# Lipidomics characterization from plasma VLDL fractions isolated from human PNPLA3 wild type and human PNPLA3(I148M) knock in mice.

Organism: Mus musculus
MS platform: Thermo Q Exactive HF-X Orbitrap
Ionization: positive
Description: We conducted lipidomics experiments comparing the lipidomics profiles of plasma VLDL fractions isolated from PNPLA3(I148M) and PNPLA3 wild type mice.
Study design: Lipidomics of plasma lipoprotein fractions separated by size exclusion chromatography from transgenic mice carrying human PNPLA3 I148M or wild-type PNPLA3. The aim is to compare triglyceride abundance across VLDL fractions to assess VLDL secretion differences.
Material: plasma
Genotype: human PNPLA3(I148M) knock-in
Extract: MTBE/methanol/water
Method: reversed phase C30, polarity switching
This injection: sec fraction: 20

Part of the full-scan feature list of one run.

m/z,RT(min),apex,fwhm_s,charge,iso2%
522.508,12.30,3.1e5,146,-,-
388.801,12.30,2.8e5,9,-,-
754.723,12.30,2.3e5,24,-,-
375.389,12.30,2.2e5,6,-,-
663.640,12.30,2.1e5,22,-,-
266.147,12.30,2.0e5,15,-,-
717.614,12.30,2.0e5,12,-,-
297.122,12.30,2.0e5,233,-,-
265.239,12.30,1.9e5,65,-,-
279.181,12.30,1.9e5,90,-,-
337.160,12.30,1.8e5,8,-,-
998.290,12.30,1.8e5,4,-,-
212.159,12.30,1.8e5,280,-,-
213.171,12.30,1.8e5,40,-,-
266.173,12.30,1.7e5,28,-,-
221.176,12.30,1.7e5,45,-,-
708.646,12.30,1.7e5,6,-,-
214.180,12.30,1.3e5,107,-,-
310.112,12.30,1.1e5,4,-,-
283.080,12.31,4.2e5,13,-,-
706.593,12.31,2.8e5,22,-,-
224.902,12.31,2.6e5,18,-,-
822.599,12.31,1.5e5,4,-,-
337.234,12.31,1.5e5,75,-,-
542.427,12.31,1.4e5,56,-,-
549.536,12.33,3.6e5,20,-,-
761.689,12.33,2.9e5,10,-,-
381.149,12.33,2.6e5,11,-,-
268.102,12.33,2.6e5,13,-,-
235.130,12.33,2.2e5,269,-,-
203.139,12.33,2.2e5,113,-,-
736.635,12.33,2.1e5,6,-,-
367.171,12.33,2.0e5,12,-,-
227.100,12.33,1.9e5,25,-,-
239.104,12.33,1.8e5,9,-,-
665.602,12.33,1.6e5,17,-,-
313.162,12.33,1.6e5,7,-,-
858.587,12.33,1.5e5,20,-,-
249.146,12.33,1.3e5,5,-,-
376.319,12.34,3.3e5,18,-,-
392.313,12.34,3.2e5,14,-,-
839.793,12.34,2.1e5,19,1,-
437.193,12.34,2.1e5,10,-,-
311.144,12.34,2.1e5,12,-,-
1021.850,12.34,2.1e5,4,-,-
415.211,12.34,2.0e5,58,-,-
282.117,12.34,1.7e5,13,-,-
432.280,12.34,1.7e5,67,-,-
208.133,12.34,1.5e5,4,-,-
277.202,12.34,1.3e5,25,-,-
535.503,12.34,1.3e5,13,-,-
365.155,12.34,1.3e5,8,-,-
769.691,12.36,4.1e5,29,-,-
339.139,12.36,3.7e5,12,-,-
275.123,12.36,3.1e5,9,-,-
223.070,12.36,3.0e5,20,-,-
746.699,12.36,3.0e5,26,-,-
725.689,12.36,3.0e5,14,1,-
786.525,12.36,2.2e5,7,-,-
513.420,12.36,2.1e5,5,-,-
763.536,12.36,1.8e5,4,-,-
749.724,12.36,1.7e5,23,-,-
251.223,12.36,1.6e5,11,-,-
409.255,12.36,1.5e5,7,-,-
268.140,12.36,1.5e5,54,-,-
338.217,12.36,1.4e5,9,-,-
266.197,12.36,1.4e5,124,-,-
431.217,12.36,1.3e5,12,-,-
212.176,12.36,1.2e5,12,-,-
269.210,12.36,1.1e5,4,-,-
346.333,12.37,2.9e5,6,-,-
277.141,12.37,2.1e5,301,-,-
277.128,12.37,2.0e5,326,-,-
321.204,12.37,1.5e5,8,-,-
311.256,12.37,1.5e5,116,-,-
293.172,12.37,1.4e5,49,-,-
725.723,12.37,1.4e5,4,-,-
739.595,12.39,4.0e5,17,1,-
741.555,12.39,3.0e5,4,-,-
265.166,12.39,2.3e5,67,-,-
551.241,12.39,2.1e5,20,-,-
751.633,12.39,2.1e5,13,-,-
780.510,12.39,1.8e5,5,-,-
302.305,12.39,1.8e5,16,-,-
875.757,12.39,1.7e5,12,-,-
494.476,12.39,1.6e5,48,-,-
453.398,12.39,1.6e5,49,-,-
248.124,12.39,1.5e5,49,-,-
776.573,12.39,1.4e5,10,-,-
295.224,12.39,1.4e5,49,-,-
759.670,12.40,5.1e5,10,1,-
790.686,12.40,4.8e5,14,1,-
815.716,12.40,2.1e5,15,-,-
785.688,12.40,1.7e5,8,-,-
455.377,12.40,1.6e5,64,-,-
211.093,12.40,1.3e5,9,-,-
353.193,12.40,1.3e5,8,-,-
679.636,12.42,1.5e5,13,-,-
512.301,12.42,1.1e5,12,-,-
786.683,12.43,2.4e5,9,-,-
425.366,12.43,1.7e5,48,-,-
478.482,12.43,1.2e5,14,-,-
217.120,12.45,1.1e5,8,-,-
283.224,12.48,2.1e5,80,-,-
302.234,12.48,1.3e5,27,-,-
256.191,12.48,1.2e5,5,-,-
216.146,12.48,1.1e5,10,-,-
255.075,12.49,1.2e5,42,-,-
219.145,12.52,2.2e5,292,-,-
279.157,12.52,1.3e5,15,-,-
452.358,12.52,1.2e5,19,-,-
265.003,12.52,1.2e5,26,-,-
356.285,12.54,1.2e5,15,-,-
265.091,12.54,1.1e5,14,-,-
408.332,12.55,1.2e5,26,-,-
381.340,12.55,1.1e5,22,-,-
293.209,12.55,1.1e5,5,-,-
212.176,12.55,1.0e5,6,-,-
329.029,12.56,1.3e5,42,-,-
790.539,12.59,1.6e5,6,-,-
420.332,12.59,1.6e5,44,-,-
392.288,12.59,1.4e5,41,-,-
294.228,12.59,1.1e5,15,-,-
207.085,12.61,1.2e5,23,-,-
421.352,12.61,1.2e5,24,-,-
266.139,12.61,1.1e5,23,-,-
254.169,12.62,1.1e5,10,-,-
476.307,12.62,1.1e5,9,-,-
335.255,12.65,1.4e5,12,-,-
222.135,12.65,1.3e5,37,-,-
210.160,12.67,1.6e5,284,-,-
330.031,12.67,1.4e5,28,-,-
220.935,12.67,1.4e5,18,-,-
233.154,12.67,1.4e5,39,-,-
241.070,12.67,1.2e5,19,-,-
229.155,12.68,2.0e5,275,-,-
665.601,12.68,1.2e5,10,-,-
235.191,12.68,1.1e5,30,-,-
308.243,12.70,1.3e5,42,-,-
231.159,12.70,1.3e5,22,-,-
280.097,12.70,1.2e5,19,-,-
252.145,12.71,1.6e5,40,-,-
356.909,12.71,1.4e5,23,-,-
343.224,12.71,1.1e5,25,-,-
414.270,12.73,1.1e5,25,-,-
216.146,12.73,1.1e5,8,-,-
355.282,12.74,4.9e5,266,1,-
405.126,12.74,1.5e5,21,-,-
267.157,12.74,1.4e5,48,-,-
213.171,12.74,1.2e5,19,-,-
353.230,12.74,1.2e5,15,-,-
239.080,12.74,1.1e5,7,-,-
365.192,12.74,1.1e5,12,-,-
344.047,12.74,1.1e5,25,-,-
651.567,12.76,2.7e5,19,-,-
567.492,12.76,1.3e5,42,-,-
228.146,12.76,1.2e5,19,-,-
820.590,12.76,1.1e5,11,-,-
340.332,12.76,1.1e5,12,-,-
287.146,12.77,1.3e5,44,-,-
546.285,12.77,1.1e5,24,-,-
226.099,12.79,1.1e5,19,-,-
350.298,12.80,1.6e5,44,-,-
309.203,12.80,1.5e5,28,-,-
398.762,12.80,1.2e5,8,-,-
652.571,12.80,1.1e5,17,-,-
270.156,12.80,1.1e5,38,-,-
271.176,12.80,1.1e5,13,-,-
353.193,12.80,1.0e5,23,-,-
256.087,12.82,1.6e5,26,-,-
226.012,12.82,1.5e5,44,-,-
725.688,12.82,1.5e5,17,-,-
601.472,12.82,1.3e5,13,-,-
798.721,12.82,1.2e5,18,-,-
815.717,12.82,1.1e5,7,-,-
338.217,12.82,1.1e5,24,-,-
210.098,12.82,1.1e5,7,-,-
208.133,12.82,1.0e5,11,-,-
466.405,12.83,2.3e5,42,-,-
317.157,12.83,2.1e5,31,-,-
257.172,12.83,1.6e5,39,-,-
231.135,12.83,1.4e5,28,-,-
214.180,12.83,1.3e5,11,-,-
280.097,12.83,1.3e5,20,-,-
337.138,12.83,1.2e5,38,-,-
243.145,12.84,2.7e5,49,-,-
285.167,12.84,2.2e5,63,-,-
254.161,12.84,1.5e5,187,-,-
211.093,12.84,1.5e5,21,-,-
309.130,12.84,1.2e5,20,-,-
373.183,12.84,1.0e5,11,-,-
265.091,12.86,1.3e5,5,-,-
563.534,12.86,1.1e5,18,-,-
273.156,12.86,1.1e5,9,-,-
215.079,12.87,2.2e5,382,-,-
758.674,12.87,1.6e5,12,-,-
297.167,12.87,1.6e5,171,-,-
759.656,12.87,1.5e5,10,-,-
267.193,12.87,1.3e5,45,-,-
240.181,12.87,1.3e5,14,-,-
